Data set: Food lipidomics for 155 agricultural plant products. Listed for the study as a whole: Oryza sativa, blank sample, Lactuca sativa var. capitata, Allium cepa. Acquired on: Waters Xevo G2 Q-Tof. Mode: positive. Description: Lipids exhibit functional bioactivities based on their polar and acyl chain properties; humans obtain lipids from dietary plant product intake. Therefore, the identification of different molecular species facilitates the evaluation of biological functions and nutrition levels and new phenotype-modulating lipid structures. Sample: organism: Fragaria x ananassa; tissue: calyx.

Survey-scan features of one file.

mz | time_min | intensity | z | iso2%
1417.996 | 7.14 | 3.2e2 | - | -
857.530 | 7.15 | 1.5e3 | 1 | 56
749.606 | 7.15 | 1.2e3 | - | -
293.210 | 7.15 | 5.2e2 | - | -
627.577 | 7.15 | 4.8e2 | - | -
917.739 | 7.15 | 4.6e2 | - | -
936.783 | 7.15 | 4.1e2 | - | -
688.469 | 7.15 | 3.9e2 | - | -
835.777 | 7.15 | 3.6e2 | - | -
919.770 | 7.16 | 1.8e3 | 1 | -
947.787 | 7.16 | 7.7e2 | - | -
1009.841 | 7.16 | 5.8e2 | - | -
770.679 | 7.16 | 5.0e2 | - | -
690.502 | 7.16 | 3.6e2 | - | -
892.533 | 7.16 | 3.4e2 | - | -
750.627 | 7.17 | 1.3e3 | - | -
961.749 | 7.17 | 1.1e3 | 1 | -
746.602 | 7.17 | 1.1e3 | - | -
891.609 | 7.17 | 8.8e2 | - | -
978.753 | 7.17 | 7.3e2 | - | -
689.583 | 7.17 | 5.8e2 | - | -
913.647 | 7.17 | 4.7e2 | - | -
858.558 | 7.17 | 3.4e2 | - | -
994.817 | 7.17 | 3.4e2 | - | -
295.232 | 7.17 | 3.2e2 | - | -
960.767 | 7.19 | 1.8e3 | - | -
911.640 | 7.19 | 1.5e3 | - | -
724.710 | 7.19 | 6.4e2 | - | -
979.595 | 7.19 | 6.0e2 | 1 | -
964.745 | 7.19 | 4.7e2 | - | -
688.491 | 7.19 | 3.4e2 | - | -
975.808 | 7.19 | 3.2e2 | - | -
873.576 | 7.21 | 1.4e3 | 1 | -
919.736 | 7.21 | 9.5e2 | - | -
852.715 | 7.21 | 8.9e2 | - | -
946.793 | 7.21 | 8.4e2 | - | -
723.719 | 7.21 | 8.1e2 | - | -
747.625 | 7.21 | 8.0e2 | - | -
978.794 | 7.21 | 5.5e2 | - | -
628.594 | 7.21 | 5.4e2 | - | -
1018.823 | 7.21 | 4.9e2 | - | -
944.757 | 7.21 | 4.6e2 | - | -
890.839 | 7.21 | 4.4e2 | - | -
985.775 | 7.21 | 4.1e2 | - | -
720.624 | 7.21 | 4.0e2 | - | -
1022.840 | 7.22 | 1.3e3 | - | -
1010.849 | 7.22 | 5.5e2 | - | -
965.752 | 7.22 | 5.5e2 | - | -
747.590 | 7.22 | 4.7e2 | - | -
909.827 | 7.22 | 4.1e2 | - | -
968.810 | 7.22 | 3.8e2 | - | -
891.948 | 7.22 | 3.3e2 | - | -
766.647 | 7.23 | 1.9e3 | - | -
425.377 | 7.23 | 7.2e2 | - | -
718.638 | 7.23 | 4.8e2 | - | -
407.365 | 7.23 | 4.4e2 | - | -
627.591 | 7.24 | 1.9e3 | - | -
749.631 | 7.24 | 6.8e2 | - | -
1019.831 | 7.24 | 3.3e2 | - | -
698.665 | 7.25 | 1.6e3 | - | -
973.611 | 7.25 | 1.2e3 | - | -
607.595 | 7.25 | 6.4e2 | - | -
845.680 | 7.25 | 5.5e2 | - | -
884.767 | 7.25 | 5.1e2 | - | -
995.792 | 7.25 | 3.7e2 | - | -
699.660 | 7.26 | 1.3e3 | - | -
879.740 | 7.26 | 8.9e2 | - | -
973.596 | 7.26 | 8.9e2 | - | -
188.958 | 7.26 | 7.3e2 | - | -
983.822 | 7.26 | 7.2e2 | - | -
764.676 | 7.26 | 6.7e2 | - | -
607.607 | 7.26 | 5.6e2 | - | -
712.477 | 7.26 | 5.5e2 | - | -
652.657 | 7.26 | 5.4e2 | - | -
862.615 | 7.26 | 4.9e2 | - | -
395.364 | 7.26 | 4.3e2 | - | -
139.124 | 7.26 | 3.7e2 | - | -
191.179 | 7.26 | 3.2e2 | - | -
878.719 | 7.27 | 1.7e3 | - | -
624.628 | 7.27 | 1.2e3 | 1 | -
881.716 | 7.27 | 1.0e3 | - | -
699.612 | 7.27 | 4.4e2 | - | -
199.169 | 7.27 | 3.2e2 | - | -
651.405 | 7.27 | 1.5e3 | 1 | -
717.638 | 7.27 | 8.7e2 | - | -
652.638 | 7.27 | 8.1e2 | - | -
971.608 | 7.27 | 7.4e2 | - | -
782.704 | 7.27 | 6.1e2 | - | -
534.427 | 7.27 | 6.1e2 | - | -
628.584 | 7.27 | 5.6e2 | - | -
974.611 | 7.27 | 5.4e2 | - | -
1023.859 | 7.27 | 5.3e2 | - | -
752.657 | 7.27 | 4.9e2 | - | -
920.784 | 7.27 | 4.7e2 | - | -
762.752 | 7.27 | 4.4e2 | - | -
974.759 | 7.27 | 3.9e2 | - | -
668.634 | 7.27 | 3.8e2 | - | -
824.722 | 7.27 | 3.7e2 | - | -
602.546 | 7.28 | 8.6e2 | - | -
843.741 | 7.28 | 4.8e2 | - | -
854.729 | 7.28 | 4.5e2 | - | -
1036.864 | 7.28 | 4.2e2 | - | -
748.608 | 7.28 | 3.2e2 | - | -
638.650 | 7.28 | 1.2e3 | - | -
881.727 | 7.28 | 1.1e3 | - | -
1038.869 | 7.28 | 9.2e2 | 1 | -
651.629 | 7.28 | 8.2e2 | - | -
1008.842 | 7.28 | 7.8e2 | - | -
663.628 | 7.28 | 7.0e2 | - | -
743.735 | 7.28 | 5.3e2 | - | -
1010.826 | 7.28 | 4.5e2 | - | -
894.548 | 7.28 | 3.2e2 | - | -
653.402 | 7.29 | 1.9e3 | 1 | -
761.737 | 7.29 | 1.2e3 | - | -
709.688 | 7.29 | 8.4e2 | - | -
1023.299 | 7.29 | 5.0e2 | - | -
792.776 | 7.29 | 4.7e2 | - | -
563.546 | 7.29 | 4.6e2 | - | -
1022.824 | 7.29 | 4.4e2 | - | -
880.690 | 7.29 | 4.2e2 | - | -
896.752 | 7.29 | 7.8e2 | - | -
918.760 | 7.29 | 6.2e2 | - | -
726.664 | 7.29 | 5.3e2 | 1 | -
749.617 | 7.29 | 4.3e2 | - | -
763.747 | 7.29 | 4.2e2 | - | -
695.684 | 7.29 | 1.2e3 | 1 | -
696.718 | 7.29 | 9.7e2 | - | -
654.402 | 7.29 | 7.3e2 | - | -
640.616 | 7.29 | 7.2e2 | - | -
948.817 | 7.29 | 6.0e2 | - | -
410.381 | 7.29 | 5.9e2 | - | -
716.650 | 7.29 | 5.6e2 | - | -
271.237 | 7.29 | 5.2e2 | - | -
641.633 | 7.29 | 4.5e2 | - | -
1003.843 | 7.29 | 3.7e2 | - | -
447.490 | 7.29 | 3.7e2 | - | -
983.278 | 7.30 | 1.1e3 | 1 | -
764.694 | 7.30 | 6.3e2 | - | -
623.598 | 7.30 | 6.1e2 | - | -
740.680 | 7.30 | 4.7e2 | - | -
111.092 | 7.30 | 4.2e2 | - | -
151.122 | 7.30 | 3.6e2 | - | -
694.675 | 7.31 | 1.2e3 | - | -
917.757 | 7.31 | 6.8e2 | - | -
949.808 | 7.31 | 4.4e2 | - | -
664.607 | 7.31 | 3.8e2 | - | -
945.815 | 7.31 | 3.3e2 | - | -
525.557 | 7.32 | 9.6e2 | - | -
732.633 | 7.32 | 5.8e2 | - | -
950.777 | 7.32 | 3.6e2 | - | -
911.702 | 7.33 | 1.6e3 | 1 | -
747.606 | 7.33 | 8.1e2 | - | -
752.673 | 7.33 | 5.8e2 | - | -
445.475 | 7.33 | 4.6e2 | - | -
1016.849 | 7.33 | 4.3e2 | - | -
630.641 | 7.33 | 3.9e2 | - | -
622.613 | 7.33 | 3.4e2 | - | -
521.566 | 7.35 | 1.4e3 | 1 | -
705.637 | 7.35 | 8.6e2 | - | -
483.532 | 7.35 | 8.3e2 | - | -
909.757 | 7.35 | 7.2e2 | 1 | -
190.955 | 7.35 | 6.0e2 | - | -
904.750 | 7.35 | 4.7e2 | - | -
604.613 | 7.35 | 4.5e2 | - | -
1022.875 | 7.35 | 4.4e2 | - | -
151.125 | 7.35 | 3.7e2 | - | -
1020.841 | 7.35 | 3.6e2 | - | -
980.888 | 7.35 | 3.3e2 | - | -
624.616 | 7.36 | 5.6e2 | - | -
526.566 | 7.36 | 4.6e2 | - | -
644.632 | 7.36 | 4.6e2 | - | -
757.677 | 7.36 | 4.3e2 | - | -
784.589 | 7.36 | 3.9e2 | - | -
599.538 | 7.38 | 1.1e3 | 1 | -
911.718 | 7.38 | 1.0e3 | - | -
423.360 | 7.38 | 8.8e2 | - | -
949.761 | 7.38 | 8.1e2 | 1 | -
1039.895 | 7.38 | 6.2e2 | 1 | -
690.508 | 7.38 | 4.3e2 | - | -
635.626 | 7.38 | 4.1e2 | - | -
893.529 | 7.38 | 3.9e2 | - | -
593.593 | 7.39 | 1.5e3 | - | -
1038.910 | 7.39 | 6.9e2 | - | -
982.836 | 7.39 | 6.3e2 | - | -
657.595 | 7.39 | 4.4e2 | - | -
778.554 | 7.39 | 4.3e2 | - | -
808.621 | 7.39 | 3.8e2 | - | -
922.315 | 7.39 | 3.6e2 | - | -
945.762 | 7.39 | 3.3e2 | - | -
790.688 | 7.39 | 1.4e3 | 1 | -
638.649 | 7.39 | 1.2e3 | - | -
920.308 | 7.39 | 9.6e2 | - | -
615.565 | 7.40 | 1.0e3 | - | -
147.932 | 7.40 | 1.0e3 | - | -
271.240 | 7.40 | 7.9e2 | - | -
921.324 | 7.40 | 7.4e2 | - | -
691.597 | 7.40 | 7.3e2 | - | -
665.650 | 7.40 | 6.4e2 | - | -
188.960 | 7.40 | 5.8e2 | - | -
427.378 | 7.40 | 4.5e2 | - | -
